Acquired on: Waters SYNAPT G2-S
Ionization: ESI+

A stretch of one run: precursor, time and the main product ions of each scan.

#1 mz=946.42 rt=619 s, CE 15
strong (>30%): 117.10 789.57 937.70 830.76 893.12 907.67 843.93 805.43
medium (5-30%): 664.13 898.66 891.67 781.56 937.02 468.94 937.36 746.76 825.57 686.73 696.65 858.64 755.62 666.99

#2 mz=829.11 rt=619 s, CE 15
strong (>30%): 200.63
medium (5-30%): 141.23 673.69 815.27 302.27 129.10 770.88 704.30 727.35 497.47 568.70 70.07 801.93 240.15 783.43 810.04 749.11 761.84 77.86 463.25 86.10 778.69

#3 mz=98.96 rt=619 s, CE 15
strong (>30%): 86.82

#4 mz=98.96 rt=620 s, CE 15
strong (>30%): 80.93 69.89
medium (5-30%): 66.70 77.40 61.18 80.29 96.08 62.64 58.59 61.73 82.72 50.90 75.31 57.85 65.78 74.48 78.09 73.37 56.75 83.28 59.04 91.72

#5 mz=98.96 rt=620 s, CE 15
strong (>30%): 76.06 94.73 88.72

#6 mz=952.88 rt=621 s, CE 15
strong (>30%): 948.20 933.47 895.16 910.19 190.81 904.26 880.75 936.52 890.91 921.60 55.33 893.59 929.32 890.73 933.37 832.58 895.19 913.95 797.49 948.65 830.59 104.60

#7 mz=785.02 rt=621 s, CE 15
strong (>30%): 785.29 785.41
medium (5-30%): 681.21 407.66 701.20 308.63 647.02 706.88 740.37 569.24 684.91 186.10 727.77 368.10 777.24 648.85 292.33 686.70 709.88 257.15 615.72 543.28

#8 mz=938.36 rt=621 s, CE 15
strong (>30%): 167.56 143.93 888.94
medium (5-30%): 294.25 184.03 713.94 785.11 933.80 861.84 647.14 888.84 867.43 830.82 743.21 801.43 294.46 887.48 788.65 295.84 815.18 899.33 195.08

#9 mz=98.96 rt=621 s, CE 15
strong (>30%): 50.58
medium (5-30%): 51.17

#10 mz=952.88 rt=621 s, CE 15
strong (>30%): 804.81 873.56 209.55 939.51 853.98 893.90 640.48 663.54
medium (5-30%): 245.98 402.43 921.08 309.11 136.08 120.08 703.88 875.78 938.35 683.70 952.71 893.08 780.42 923.45

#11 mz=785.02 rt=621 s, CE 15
strong (>30%): 253.22 668.44
medium (5-30%): 674.05 762.61 718.62 770.78 689.40 445.22 661.36 785.30 785.28 120.09 172.13 693.59 748.13 374.86 751.39 141.11 707.37 129.11 763.89 475.26

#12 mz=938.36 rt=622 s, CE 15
strong (>30%): 917.60 713.34 852.96 730.34 891.13 890.17 932.71 738.54 774.63 913.18 373.86 710.10 836.05 816.10 832.37 429.12 862.23 770.92 887.71 926.86 508.32 561.98

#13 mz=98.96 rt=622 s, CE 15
strong (>30%): 97.21

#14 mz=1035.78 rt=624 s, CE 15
strong (>30%): 982.74 1013.92 886.90 928.78 73.62 940.05 214.15 1016.77 665.62 877.81 969.94 928.75 931.88 937.12 854.71 975.83 859.55 938.81 935.06 982.59 955.72 978.31

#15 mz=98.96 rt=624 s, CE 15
strong (>30%): 92.85

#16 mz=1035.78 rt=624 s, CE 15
strong (>30%): 1015.70 1026.55 690.97 796.91 874.85 898.84 937.49 326.61 990.09 1002.05 1030.57 671.62 815.50 1017.09 767.45 822.93 135.60 811.18 306.15 874.16 580.76 747.44

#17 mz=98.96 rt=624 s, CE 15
strong (>30%): 92.49

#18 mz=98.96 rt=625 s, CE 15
strong (>30%): 92.87 63.82 58.37 55.28 80.75 50.24
medium (5-30%): 57.81 86.49 62.07 52.98 51.35 60.84 55.13 72.78 94.21 92.56 82.71 88.03 55.03 62.37 50.69 90.93

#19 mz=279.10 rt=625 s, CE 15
strong (>30%): 201.05 279.10 115.49
medium (5-30%): 171.04 145.60 129.07 128.06 174.06 154.08 155.86 111.97 156.89 77.04
weak (<5%): 199.49 171.04 123.00 203.05 211.41 123.08 74.68 173.05 105.71

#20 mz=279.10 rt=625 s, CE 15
strong (>30%): 201.05 279.10
medium (5-30%): 279.10 154.08 128.06 153.07 145.10 121.74 171.04 183.04 183.04 222.22 77.04 202.05
weak (<5%): 77.78 232.19 185.04 157.07 95.05 155.27 239.98 279.40

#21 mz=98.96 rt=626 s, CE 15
strong (>30%): 57.16 71.17 75.94 53.01 79.34 75.95 72.63 84.91 54.00 71.23
medium (5-30%): 64.79 91.86 86.27 50.03 70.74 83.10 59.47 75.79 91.33 79.90 54.67 91.93

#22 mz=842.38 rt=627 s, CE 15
strong (>30%): 799.41 67.43 817.74 807.93 244.74 802.81 311.95 618.96 842.47 87.13 783.71 385.36 56.67 95.32 87.09 122.68 131.45 52.37 366.35 98.77 56.69 105.87

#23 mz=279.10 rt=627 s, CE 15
strong (>30%): 279.10 201.05
medium (5-30%): 219.12 201.31 175.26 200.88 173.06 183.04 156.89 56.99 202.05 95.01 128.88 177.44 207.38 154.08 134.64 171.04 239.09
weak (<5%): 98.59 274.13 159.03

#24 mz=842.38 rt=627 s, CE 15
strong (>30%): 836.10 584.32 682.19 775.17 820.45 551.29 606.32
medium (5-30%): 836.95 564.77 239.11 687.87 693.34 314.18 101.87 443.23 565.30 817.85 70.07 842.33 120.08 715.37 730.33

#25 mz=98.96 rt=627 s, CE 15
strong (>30%): 66.69

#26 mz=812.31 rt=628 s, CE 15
strong (>30%): 767.15 790.71 502.28 52.06 735.73 143.67 85.07 128.66 85.67 90.83 178.08 70.87 168.03 770.38 116.24 345.26 578.47
medium (5-30%): 128.58 757.11 808.96 178.19 92.30

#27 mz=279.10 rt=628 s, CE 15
strong (>30%): 55.00 201.05 279.10
medium (5-30%): 139.06 153.07 171.04 135.12 175.51 202.05 111.12 77.04 184.08 149.91 60.76 106.96 50.04 172.04 58.22 154.08 168.10 168.54 89.10

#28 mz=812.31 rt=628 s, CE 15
strong (>30%): 699.25 536.24 695.39 575.96 765.38 787.09 274.90 602.64 754.40
medium (5-30%): 553.31 765.52 773.92 167.12 571.82 629.55 268.12 379.16 187.15 407.91 745.71 332.19 86.10

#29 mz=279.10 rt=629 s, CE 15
strong (>30%): 201.05
medium (5-30%): 161.45 279.10 110.74 173.06 156.90 132.68 135.05 171.04 129.47
weak (<5%): 179.09 113.97 164.36 169.23 186.37 202.06 154.08 194.62 139.89 96.09 119.99 128.07

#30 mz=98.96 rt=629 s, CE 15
strong (>30%): 85.61 96.00 55.96 65.80 59.52 52.36 72.26 51.76
medium (5-30%): 76.94 61.57 54.75 78.16 89.57 50.41 68.79 60.55 81.69 83.52 80.09 78.99 83.93 53.98

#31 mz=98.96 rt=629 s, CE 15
strong (>30%): 74.02

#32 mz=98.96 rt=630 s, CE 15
strong (>30%): 50.85 95.19 52.24 60.16 90.58
medium (5-30%): 99.32 65.95 60.78 69.67 53.92 64.27 73.88 58.85 90.99 73.67 64.23 79.00 57.91 71.81 57.68 92.07 78.82

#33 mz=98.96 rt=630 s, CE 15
strong (>30%): 78.27 62.18 62.42

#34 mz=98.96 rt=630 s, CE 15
strong (>30%): 63.45 72.26 71.25 69.38 70.28 78.16 90.78
medium (5-30%): 93.78 69.69 81.32 85.76 85.16 87.98 59.13 79.93 89.20 94.18 78.70 91.01 65.00 86.01 93.96

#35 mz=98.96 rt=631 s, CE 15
strong (>30%): 70.93 56.02 60.64 67.41 63.26 94.17 52.35 63.17 54.13 84.51 66.30 75.75
medium (5-30%): 67.88 60.52 57.31 64.01 73.40 95.93 69.73 70.95 56.65 52.96

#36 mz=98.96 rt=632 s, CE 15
strong (>30%): 69.56 55.80 73.17 97.05
medium (5-30%): 54.61 73.69 60.88 67.37 64.12 78.39 93.50 59.64 88.86 58.18 68.28 78.38 66.24 67.96 85.06 52.01 97.01
weak (<5%): 60.00

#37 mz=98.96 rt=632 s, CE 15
strong (>30%): 82.47 55.27 55.33 75.42 81.19 55.78 93.77

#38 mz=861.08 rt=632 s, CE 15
strong (>30%): 854.21 60.27 121.35 860.84 274.38 789.90 58.10 857.83 792.22
medium (5-30%): 672.16 859.57 118.41 339.12 847.96 59.77 779.14 813.51 72.38 838.49 99.30 57.68 823.43

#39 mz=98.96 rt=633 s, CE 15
strong (>30%): 83.53 55.92 69.58 76.91
medium (5-30%): 71.34 76.01

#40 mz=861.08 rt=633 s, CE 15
strong (>30%): 843.86 346.71 794.08 743.16 720.06 551.32 557.38 440.05 688.22 130.05 400.58 727.11 857.47 563.63 633.31 98.41 590.61 771.45 266.15 427.23 442.31 603.34

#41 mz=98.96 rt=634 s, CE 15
strong (>30%): 93.71

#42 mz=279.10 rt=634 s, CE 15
strong (>30%): 279.10 201.05 201.05 265.03 202.05
medium (5-30%): 154.08 95.01 173.05 171.04 265.58 164.47 80.02 201.45 91.06 171.87 107.20 219.06 176.73 165.07 136.10 195.10 231.45

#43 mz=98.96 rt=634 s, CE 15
strong (>30%): 70.25

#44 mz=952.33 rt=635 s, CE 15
strong (>30%): 934.16 928.31 72.66 899.95 133.29 929.29 912.12 938.67 892.49 823.69 78.22 934.21 883.43 855.60 830.40 926.05 924.95 877.70 938.98
medium (5-30%): 948.12 858.17 948.80

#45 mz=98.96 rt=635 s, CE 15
strong (>30%): 63.06

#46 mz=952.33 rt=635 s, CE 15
strong (>30%): 199.34 112.93 894.63 220.11 652.33 908.16 923.70 584.08 837.23 893.79 752.60 883.14 817.20 952.37 247.16 693.73 712.04 761.19 824.34 882.90 189.09 275.83

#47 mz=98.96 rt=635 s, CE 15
strong (>30%): 58.14

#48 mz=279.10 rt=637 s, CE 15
strong (>30%): 201.05 279.10
medium (5-30%): 95.01 201.04 173.05 129.07 115.06 91.06 202.05 199.03 141.07 159.04 128.06 96.03 231.64 183.04 201.28
weak (<5%): 206.08 202.05 201.49 139.06 222.32

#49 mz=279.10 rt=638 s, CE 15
strong (>30%): 279.10 201.05 201.05
medium (5-30%): 171.04 190.11 139.06 171.87 115.06 183.04 213.17 173.05 203.06 202.05 178.07 154.08 193.11 202.06 172.05 200.43 158.89 201.44 205.08

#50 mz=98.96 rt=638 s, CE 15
strong (>30%): 94.51 73.63 84.19 54.67 82.88 73.00 69.65 68.90 77.26 72.64 64.46 51.68 83.00 92.36 70.69 64.69 68.72 84.63 56.56 87.30
medium (5-30%): 61.89 65.96

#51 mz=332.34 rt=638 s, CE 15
strong (>30%): 332.34 240.27
medium (5-30%): 312.58 225.53 91.05 275.17 149.99 115.06 332.23 244.60 143.53 160.87 120.14 241.27 93.38 160.87 168.02
weak (<5%): 194.89 246.99 295.20 263.15 292.07

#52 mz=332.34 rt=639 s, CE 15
strong (>30%): 332.34 240.27 91.06
medium (5-30%): 285.32 67.06 119.09 282.68 91.23 159.12 232.84 110.08 149.02 270.85 259.82 293.86 241.27 188.99 308.80 92.06 231.92 294.14 307.08

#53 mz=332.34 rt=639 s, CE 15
strong (>30%): 53.82 179.65 108.21 332.34 116.09
medium (5-30%): 62.71 128.01 231.87 240.27 69.49 88.29 166.68 66.61 109.43 67.54 130.41 110.85 85.86 99.77 125.94 83.08 120.93

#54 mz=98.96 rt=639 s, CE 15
strong (>30%): 81.42

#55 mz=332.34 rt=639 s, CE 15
strong (>30%): 81.98 170.45 332.33
medium (5-30%): 240.27 224.50 190.86 210.03 158.10 91.05 98.98 120.14 161.08 241.27 211.22 168.93 199.84 299.22 246.07 250.84 212.24
weak (<5%): 235.33 241.28

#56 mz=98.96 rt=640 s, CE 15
strong (>30%): 99.00

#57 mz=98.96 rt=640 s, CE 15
strong (>30%): 58.23 83.36 57.25 65.21 88.54 57.50 88.01 58.28 69.36 52.70
medium (5-30%): 68.63 69.62 65.95 99.08 80.92 69.18 78.83 64.58 56.14 50.59 74.06 98.93

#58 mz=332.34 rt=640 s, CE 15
strong (>30%): 332.33
medium (5-30%): 239.31 91.06 240.27 92.06 180.10 91.05 233.12 110.26 212.24 241.28 66.71 188.91 287.17 299.17 164.38 175.08 251.05 98.98 188.16 259.12 290.14

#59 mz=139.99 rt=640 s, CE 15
strong (>30%): 114.98 100.96 116.05 98.98 123.06 115.06

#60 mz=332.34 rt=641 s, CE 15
strong (>30%): 332.33 240.27 96.82 118.92
medium (5-30%): 91.13 181.87 332.21 184.08 234.99 249.84 166.08 298.76 91.05 117.07 217.84 102.97 185.11 241.27 92.73 152.29

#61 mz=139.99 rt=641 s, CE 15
strong (>30%): 79.60 99.97 100.96
medium (5-30%): 98.96

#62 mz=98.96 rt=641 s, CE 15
strong (>30%): 57.60 51.53 56.42 65.61 82.64 61.43 54.28 53.87 51.18 66.23 50.71
medium (5-30%): 73.83 96.36 61.57 69.87 77.47 72.06 93.11 66.96 88.08 55.07 69.00

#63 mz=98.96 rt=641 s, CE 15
strong (>30%): 52.64 73.40
